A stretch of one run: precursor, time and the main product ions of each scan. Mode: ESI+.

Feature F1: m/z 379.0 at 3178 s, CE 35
M/Z	Abund
312.1	28.1
311.0	13.2
310.0	100.0

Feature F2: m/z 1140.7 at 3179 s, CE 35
M/Z	Abund
1124.6	2.8
1123.7	11.5
1122.7	19.7
1121.7	40.0
1111.9	2.3
1084.8	3.7
1083.7	23.3
1082.6	50.5
1081.6	100.0
1054.8	3.3
1053.7	4.9
1011.6	2.4
1010.5	3.4

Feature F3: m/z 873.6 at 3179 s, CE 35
M/Z	Abund
595.4	7.8
594.3	37.8
593.4	100.0
592.5	23.7
561.3	2.0
535.3	4.4
534.4	21.7
533.3	55.0

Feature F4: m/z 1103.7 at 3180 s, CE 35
M/Z	Abund
1084.7	13.3
1083.6	21.1
1045.6	8.5
1044.5	17.1
1043.4	28.9
893.5	8.1
892.3	12.5
859.2	3.7
834.6	3.7
745.4	4.8
667.4	7.6
666.5	30.8
665.4	100.0
648.4	8.1
647.4	20.1
632.4	3.7
607.3	7.3
536.2	4.2
504.3	3.8
486.4	8.6
485.3	10.7
339.3	4.8

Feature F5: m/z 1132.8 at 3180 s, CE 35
M/Z	Abund
1102.6	4.6
1101.5	100.0
1043.5	4.1
665.4	3.6

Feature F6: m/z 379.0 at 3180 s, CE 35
M/Z	Abund
312.1	27.1
311.1	13.6
310.0	100.0

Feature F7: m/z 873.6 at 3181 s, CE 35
M/Z	Abund
595.3	6.3
594.3	35.4
593.4	100.0
592.4	16.4
561.4	2.4
535.4	5.2
534.4	19.4
533.4	54.2

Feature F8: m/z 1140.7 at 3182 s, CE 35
M/Z	Abund
1124.7	2.9
1123.7	8.0
1122.7	20.4
1121.7	34.6
1084.6	3.8
1083.6	24.1
1082.7	56.2
1081.7	100.0
1053.7	4.5
1011.5	2.1
1010.5	4.9

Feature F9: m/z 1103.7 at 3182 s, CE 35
M/Z	Abund
1085.7	7.6
1084.6	10.8
1083.6	20.2
1045.4	4.9
1044.5	24.8
1043.4	34.4
893.6	5.2
892.4	16.4
891.6	3.9
859.4	6.1
667.4	11.8
666.3	40.1
665.3	100.0
648.5	8.6
647.4	25.7
608.4	4.3
607.4	11.6
536.3	4.1
504.3	8.1
486.4	14.3
485.4	15.5
339.4	6.1

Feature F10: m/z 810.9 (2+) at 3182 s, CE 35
M/Z	Abund
1222.8	7.2
1221.9	9.5
1166.6	4.9
1165.6	11.8
1164.6	18.5
1066.7	6.5
1065.5	6.1
994.6	3.2
794.0	4.3
793.2	8.7
788.3	21.7
738.1	5.1
737.4	16.1
736.6	100.0
727.7	6.4
722.6	11.9
680.5	30.2
679.9	26.6
670.9	2.5
666.2	17.5
626.2	2.5
308.2	4.3

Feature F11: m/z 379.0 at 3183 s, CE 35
M/Z	Abund
312.1	29.1
311.1	15.2
310.0	100.0

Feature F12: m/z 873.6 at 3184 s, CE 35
M/Z	Abund
595.4	7.1
594.4	36.4
593.4	100.0
592.3	14.5
561.4	2.3
535.4	4.4
534.4	19.7
533.4	50.9

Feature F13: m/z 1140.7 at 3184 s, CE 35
M/Z	Abund
1124.7	2.6
1123.6	4.6
1122.7	22.0
1121.6	36.0
1111.6	2.3
1084.8	4.7
1083.7	24.2
1082.6	54.4
1081.6	100.0
1053.6	3.6
1010.5	2.7

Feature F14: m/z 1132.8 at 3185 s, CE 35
M/Z	Abund
1102.3	7.6
1101.5	100.0
1043.5	7.2
746.2	2.0
665.4	3.1

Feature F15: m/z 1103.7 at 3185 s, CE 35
M/Z	Abund
1085.7	8.0
1084.6	20.9
1083.6	20.8
1045.6	6.0
1044.5	20.7
1043.5	40.3
893.5	9.4
892.4	18.8
859.5	5.3
834.5	8.0
667.4	11.4
666.3	39.9
665.3	100.0
648.4	11.0
647.3	28.2
632.5	7.2
607.3	13.0
536.2	6.6
504.3	6.7
486.4	16.6
485.4	21.7
339.3	6.2

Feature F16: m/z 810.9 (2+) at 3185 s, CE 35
M/Z	Abund
1222.5	4.6
1221.6	5.5
1166.7	5.2
1165.5	9.6
1164.6	23.7
1066.6	7.1
1065.6	10.1
994.5	6.2
793.5	5.4
792.6	3.8
788.9	3.3
788.1	14.0
737.5	18.5
736.6	100.0
727.7	6.8
723.5	3.1
722.6	13.3
680.9	9.8
680.1	54.2
667.1	5.0
666.1	16.7
308.2	3.0

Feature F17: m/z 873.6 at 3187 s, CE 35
M/Z	Abund
595.4	7.4
594.4	36.3
593.4	100.0
592.4	14.3
535.3	4.1
534.4	21.2
533.4	54.6

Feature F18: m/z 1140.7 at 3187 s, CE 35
M/Z	Abund
1123.8	7.7
1122.8	20.6
1121.7	42.4
1111.6	4.4
1084.6	6.6
1083.7	24.4
1082.7	61.7
1081.7	100.0
1053.7	5.3
1011.6	2.5
1010.5	4.6

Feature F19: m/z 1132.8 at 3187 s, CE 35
M/Z	Abund
1102.6	8.9
1101.5	100.0
1083.7	3.4
1043.3	4.0

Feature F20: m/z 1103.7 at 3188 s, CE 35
M/Z	Abund
1085.7	4.0
1084.7	11.2
1083.7	24.7
1045.5	4.3
1044.5	23.0
1043.5	32.8
893.4	7.3
892.4	13.4
891.5	5.9
834.4	6.3
745.6	5.4
667.3	7.6
666.4	40.0
665.4	100.0
648.3	9.9
647.3	17.6
608.3	4.8
607.4	11.2
504.3	5.6
486.3	9.4
485.4	14.0
339.3	5.8

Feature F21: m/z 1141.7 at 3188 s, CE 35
M/Z	Abund
1124.7	3.6
1123.6	9.4
1122.7	25.5
1121.7	47.0
1112.7	3.0
1111.7	3.2
1085.6	2.0
1084.6	9.1
1083.6	31.3
1082.6	70.3
1081.6	100.0
1055.7	2.1
1054.7	2.5
1053.8	2.9
1011.6	3.6
1010.6	5.0

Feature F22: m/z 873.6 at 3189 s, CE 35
M/Z	Abund
595.5	5.9
594.4	38.4
593.4	100.0
592.3	15.9
561.4	2.3
535.4	3.8
534.4	21.0
533.4	54.5

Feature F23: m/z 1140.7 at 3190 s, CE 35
M/Z	Abund
1123.7	6.4
1122.6	24.7
1121.7	36.3
1111.7	3.2
1084.7	3.1
1083.7	23.3
1082.7	57.7
1081.7	100.0
1054.7	2.6
1053.7	3.5
1011.5	3.2
1010.6	4.8

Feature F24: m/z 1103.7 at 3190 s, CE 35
M/Z	Abund
1085.7	6.0
1084.6	16.2
1083.6	21.7
1045.6	8.8
1044.5	25.8
1043.5	42.5
893.4	4.4
892.4	16.9
834.5	7.6
745.3	5.8
667.4	9.4
666.4	43.6
665.3	100.0
648.3	9.4
647.3	24.4
608.5	4.8
607.4	12.5
536.3	4.5
504.3	5.0
486.3	12.4
485.4	14.3
339.2	10.1

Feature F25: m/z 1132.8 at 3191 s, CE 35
M/Z	Abund
1102.5	8.9
1101.4	100.0
1083.8	3.5
1043.6	5.1
665.4	2.2

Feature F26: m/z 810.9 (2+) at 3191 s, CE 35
M/Z	Abund
1222.7	8.1
1221.6	12.4
1166.6	9.9
1165.6	19.1
1164.6	23.0
1066.7	5.9
1065.5	11.3
994.5	5.5
793.6	6.8
788.0	9.4
737.6	17.7
737.0	46.5
736.4	100.0
728.9	4.8
727.9	15.0
723.2	16.8
722.4	9.7
681.2	21.1
680.4	44.0
679.8	46.0
666.9	6.0
666.1	23.0

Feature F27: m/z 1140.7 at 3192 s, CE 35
M/Z	Abund
1124.8	2.3
1123.8	6.2
1122.7	23.9
1121.7	34.5
1084.6	5.1
1083.7	19.4
1082.6	53.2
1081.7	100.0
1054.7	2.0
1053.7	4.1
1011.6	2.5
1010.6	5.2

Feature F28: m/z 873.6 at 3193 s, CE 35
M/Z	Abund
595.4	8.8
594.3	36.7
593.4	100.0
592.4	17.7
535.4	6.1
534.4	21.6
533.4	55.5

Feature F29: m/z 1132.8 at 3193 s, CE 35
M/Z	Abund
1102.7	6.8
1101.5	100.0
665.3	2.5

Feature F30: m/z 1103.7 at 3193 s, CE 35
M/Z	Abund
1085.7	5.9
1084.6	15.2
1083.6	22.1
1045.6	8.3
1044.5	17.8
1043.5	28.2
893.4	9.1
892.4	13.5
891.5	4.6
859.3	5.0
834.4	6.6
667.3	11.9
666.4	43.3
665.4	100.0
648.3	6.5
647.3	19.6
632.3	5.5
607.4	10.9
486.3	6.8
485.3	12.5
391.3	4.7
339.1	5.3

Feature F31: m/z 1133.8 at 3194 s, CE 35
M/Z	Abund
1102.5	54.8
1101.5	100.0
665.3	2.4

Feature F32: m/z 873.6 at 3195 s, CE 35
M/Z	Abund
595.4	7.8
594.3	34.3
593.3	100.0
592.4	20.6
535.4	3.9
534.4	23.2
533.4	55.4

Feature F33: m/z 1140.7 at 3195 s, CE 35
M/Z	Abund
1124.8	3.2
1123.8	7.7
1122.7	21.8
1121.7	43.7
1112.7	2.4
1111.7	2.3
1084.8	6.8
1083.7	19.1
1082.7	53.4
1081.6	100.0
1054.7	3.0
1053.7	2.3
1011.6	2.6
1010.6	4.9
914.5	2.1

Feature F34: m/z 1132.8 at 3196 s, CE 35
M/Z	Abund
1102.6	6.1
1101.5	100.0
1043.4	3.6
665.5	2.5

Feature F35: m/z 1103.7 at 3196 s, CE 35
M/Z	Abund
1085.7	3.9
1084.7	11.2
1083.7	17.7
1045.6	6.0
1044.4	22.2
1043.5	35.4
893.6	7.0
892.5	7.9
891.7	3.6
745.5	5.6
667.5	7.3
666.3	32.5
665.3	100.0
648.3	7.2
647.3	21.0
632.3	4.8
608.4	3.7
607.4	8.7
487.4	4.3
486.3	9.5
485.4	13.8
339.2	6.1

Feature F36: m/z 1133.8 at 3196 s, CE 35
M/Z	Abund
1102.6	40.8
1101.5	100.0

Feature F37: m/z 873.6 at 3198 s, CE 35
M/Z	Abund
595.4	8.6
594.4	39.0
593.4	100.0
592.6	25.0
561.4	2.2
535.4	4.9
534.4	22.6
533.4	57.9

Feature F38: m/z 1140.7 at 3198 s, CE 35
M/Z	Abund
1124.7	3.0
1123.7	12.3
1122.6	27.3
1121.6	44.7
1111.5	3.2
1084.7	4.6
1083.6	22.9
1082.7	60.7
1081.7	100.0
1081.1	7.7
1054.8	2.0
1053.6	3.0
1011.7	2.2
1010.5	4.0

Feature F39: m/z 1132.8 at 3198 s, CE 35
M/Z	Abund
1102.5	5.6
1101.4	100.0
1043.4	2.7
665.5	4.5

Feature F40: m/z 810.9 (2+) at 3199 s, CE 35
M/Z	Abund
1222.7	4.9
1221.5	9.2
1166.6	3.3
1165.6	13.5
1164.6	21.0
1066.6	5.6
1065.5	6.0
994.3	3.6
793.2	6.7
788.2	14.3
738.3	3.7
737.6	17.0
736.6	100.0
727.6	3.9
723.5	4.3
722.5	10.1
681.5	5.7
680.6	35.7
679.8	34.3
666.7	5.7
666.0	13.5
456.3	3.2

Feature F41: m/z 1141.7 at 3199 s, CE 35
M/Z	Abund
1124.8	3.4
1123.7	7.1
1122.7	20.7
1121.7	37.7
1111.7	4.0
1084.7	7.0
1083.7	25.4
1082.7	59.1
1081.6	100.0
1054.7	2.2
1053.6	2.8
1011.7	2.8
1010.6	4.9

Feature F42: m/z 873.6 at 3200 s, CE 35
M/Z	Abund
595.4	7.9
594.3	35.8
593.4	100.0
592.3	15.2
561.4	2.3
535.5	4.7
534.4	21.7
533.4	53.7

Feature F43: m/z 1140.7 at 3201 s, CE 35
M/Z	Abund
1124.7	2.5
1123.7	8.2
1122.6	27.8
1121.7	39.5
1111.7	3.1
1084.7	5.5
1083.7	26.6
1082.7	54.6
1081.6	100.0
1053.7	4.0
1010.7	3.1

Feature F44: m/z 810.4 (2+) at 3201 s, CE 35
M/Z	Abund
1222.7	12.5
1221.6	14.1
1166.6	5.2
1165.7	19.8
1164.6	32.0
1066.7	10.5
1065.5	14.4
994.5	9.1
794.3	7.1
793.1	13.3
789.2	6.5
788.0	31.0
738.1	10.6
737.1	100.0
736.4	91.1
728.9	5.9
728.2	8.9
722.6	31.0
681.0	11.9
680.1	89.7
666.6	16.9
665.7	12.6

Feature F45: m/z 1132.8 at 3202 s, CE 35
M/Z	Abund
1102.6	5.4
1101.5	100.0
1043.6	4.6
892.4	2.7

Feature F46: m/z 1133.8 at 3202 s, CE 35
M/Z	Abund
1102.5	43.9
1101.5	100.0
1043.6	3.7

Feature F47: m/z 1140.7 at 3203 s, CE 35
M/Z	Abund
1124.7	2.9
1123.7	10.3
1122.7	22.5
1121.7	39.3
1121.1	2.4
1111.7	3.4
1084.6	9.1
1083.6	26.8
1082.7	68.9
1081.6	100.0
1054.7	3.4
1011.6	2.9
1010.6	7.5

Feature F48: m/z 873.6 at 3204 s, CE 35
M/Z	Abund
595.4	7.5
594.3	32.4
593.4	100.0
592.4	21.8
535.4	4.0
534.4	20.3
533.3	54.7

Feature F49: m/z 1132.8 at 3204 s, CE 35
M/Z	Abund
1102.6	5.1
1101.5	100.0
1043.5	2.8

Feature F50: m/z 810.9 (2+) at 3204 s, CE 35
M/Z	Abund
1222.7	4.6
1221.5	8.9
1166.7	4.2
1165.6	16.2
1164.6	16.2
1066.6	3.6
1065.5	7.0
994.6	3.7
794.1	5.4
793.4	7.9
788.2	14.6
737.5	23.3
736.7	100.0
727.5	3.4
723.4	7.1
722.7	20.4
681.6	4.6
681.0	5.2
680.1	58.6
666.6	11.7
665.8	10.1
439.3	3.7

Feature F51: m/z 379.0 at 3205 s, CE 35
M/Z	Abund
312.1	28.6
311.1	13.3
310.0	100.0
308.9	2.5

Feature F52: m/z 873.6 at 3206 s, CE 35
M/Z	Abund
595.3	8.9
594.3	38.8
593.4	100.0
592.5	25.3
561.3	2.6
535.4	3.4
534.4	23.1
533.3	56.6

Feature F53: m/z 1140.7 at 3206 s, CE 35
M/Z	Abund
1123.7	7.7
1122.7	18.8
1121.7	29.9
1084.7	4.7
1083.6	19.3
1082.6	50.3
1081.6	100.0
1053.7	3.6
1011.7	2.3
1010.7	3.2

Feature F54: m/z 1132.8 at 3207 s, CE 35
M/Z	Abund
1102.6	9.9
1101.4	100.0
1083.6	4.3
1043.5	4.2

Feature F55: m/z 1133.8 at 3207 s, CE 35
M/Z	Abund
1102.6	45.3
1101.5	100.0
1043.5	3.9

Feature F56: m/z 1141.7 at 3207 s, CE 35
M/Z	Abund
1124.7	2.4
1123.7	9.6
1122.7	25.0
1121.7	37.7
1112.7	2.1
1111.5	3.9
1084.7	7.8
1083.6	30.8
1082.6	66.1
1081.6	100.0
1054.7	2.7
1011.6	4.3
1010.5	2.7

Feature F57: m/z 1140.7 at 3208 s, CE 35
M/Z	Abund
1124.7	2.0
1123.7	10.0
1122.8	16.6
1121.7	37.3
1111.8	2.9
1084.8	6.6
1083.6	23.3
1082.7	60.0
1081.6	100.0
1053.6	2.9
1010.5	4.7
914.7	2.6

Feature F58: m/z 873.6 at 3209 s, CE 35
M/Z	Abund
595.4	7.0
594.4	40.4
593.4	100.0
592.5	23.1
535.3	4.4
534.4	20.1
533.4	58.9

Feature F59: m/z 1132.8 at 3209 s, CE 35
M/Z	Abund
1102.4	6.8
1101.4	100.0
1043.6	4.4
665.2	3.4

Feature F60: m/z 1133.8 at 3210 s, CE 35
M/Z	Abund
1103.6	2.5
1102.5	54.1
1101.4	100.0
1043.5	2.2
665.4	2.5

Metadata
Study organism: Glycine max
Mass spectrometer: LTQ-FT (Thermo Fisher Scientific)
Sample: cultivar: Kamogawashichiri; tissue: green seed; organism: Glycine max
Project: Comparison of seed metabolites among soybean varieties
